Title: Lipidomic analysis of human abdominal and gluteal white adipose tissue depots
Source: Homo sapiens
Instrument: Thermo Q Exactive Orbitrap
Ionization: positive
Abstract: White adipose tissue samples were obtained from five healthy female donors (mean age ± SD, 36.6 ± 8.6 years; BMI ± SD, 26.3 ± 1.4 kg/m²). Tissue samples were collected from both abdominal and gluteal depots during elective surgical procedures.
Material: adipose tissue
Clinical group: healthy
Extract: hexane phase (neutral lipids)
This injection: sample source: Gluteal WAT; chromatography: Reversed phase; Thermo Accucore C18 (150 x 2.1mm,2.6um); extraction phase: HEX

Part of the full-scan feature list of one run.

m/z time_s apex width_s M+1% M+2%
505.893 547 6.6e4 24 - -
586.439 550 3.8e5 11 - -
325.201 550 7.1e4 120 - -
469.394 550 6.9e4 149 - -
640.589 552 2.7e5 32 43 -
623.454 552 7.9e4 67 - -
474.344 552 7.0e4 24 - -
651.868 552 6.9e4 85 - -
328.358 555 7.4e4 125 - -
371.328 555 5.7e4 11 - -
565.388 558 1.8e6 16 35 8
558.474 558 3.0e5 19 30 -
383.316 558 2.4e5 16 - -
458.349 558 7.4e4 56 - -
412.854 558 7.1e4 24 - -
328.257 558 6.6e4 24 - -
547.401 560 1.1e6 11 36 -
569.383 560 9.1e5 11 32 -
647.424 560 6.3e5 11 46 -
738.524 560 4.2e5 11 - -
592.459 560 3.2e5 13 - -
710.492 560 3.0e5 11 - -
476.309 560 7.3e4 56 - -
700.236 563 1.7e6 13 64 48
782.651 563 7.5e4 69 - -
275.201 563 6.5e4 56 - -
554.480 566 1.9e5 19 - -
559.435 566 1.8e5 19 - -
376.271 566 6.8e4 69 - -
642.473 566 6.2e4 13 - -
536.167 568 1.6e6 16 46 29
300.896 568 2.2e5 740 - -
485.362 568 1.5e5 27 - -
314.147 568 1.3e5 285 - -
503.412 568 8.1e4 37 - -
549.489 568 7.6e4 51 - -
457.273 568 7.5e4 37 - -
363.294 568 7.3e4 45 - -
448.293 568 7.0e4 16 - -
314.278 568 6.8e4 77 - -
864.802 568 6.0e4 27 - -
445.369 571 1.2e6 16 32 -
468.338 571 9.2e5 11 - -
535.401 571 2.6e5 13 - -
493.390 571 1.9e5 13 - -
580.495 571 1.7e5 11 - -
411.173 571 7.4e4 133 - -
337.274 571 7.2e4 56 - -
269.175 571 6.8e4 40 - -
607.393 574 1.0e6 11 - -
652.451 574 7.9e5 11 - -
624.419 574 5.8e5 8 - -
629.375 574 4.9e5 8 - -
894.808 574 9.1e4 275 - -
470.334 574 8.3e4 51 - -
752.605 574 7.3e4 48 - -
598.446 574 6.7e4 53 - -
363.229 574 6.3e4 35 - -
674.413 576 8.3e4 120 - -
257.137 576 5.9e4 16 - -
460.335 579 3.5e5 11 - -
454.294 579 7.8e4 43 - -
624.522 582 1.2e5 37 - -
336.129 582 1.1e5 232 - -
474.344 582 6.5e4 11 - -
880.828 582 6.0e4 24 - -
371.280 584 7.7e4 77 - -
315.254 584 6.7e4 128 - -
539.409 587 2.6e5 37 44 -
562.485 587 1.1e5 32 - -
644.494 587 7.4e4 27 - -
575.430 587 6.9e4 19 - -
606.511 590 2.3e5 11 - -
598.507 590 7.7e4 43 - -
570.476 590 7.1e4 13 - -
490.871 590 6.3e4 13 - -
557.414 590 6.3e4 24 - -
793.676 590 6.0e4 16 - -
464.896 592 8.2e4 253 - -
261.222 592 6.8e4 40 - -
514.878 592 6.6e4 21 - -
522.599 595 2.7e5 35 39 -
532.386 595 6.2e4 32 - -
596.489 598 2.1e5 16 - -
647.424 598 1.7e5 19 - -
601.444 598 1.5e5 27 - -
664.453 598 1.1e5 13 - -
289.274 598 7.1e4 59 - -
454.867 598 7.0e4 56 - -
758.571 600 8.8e4 35 - -
558.473 600 6.9e4 21 - -
998.291 603 9.3e5 11 89 79
519.440 603 1.8e5 43 - -
552.433 603 9.7e4 11 - -
427.848 603 8.1e4 184 - -
251.001 603 7.9e4 139 - -
483.844 603 6.3e4 32 - -
391.108 603 6.3e4 29 - -
446.889 606 5.7e4 16 - -
325.238 608 5.7e4 21 - -
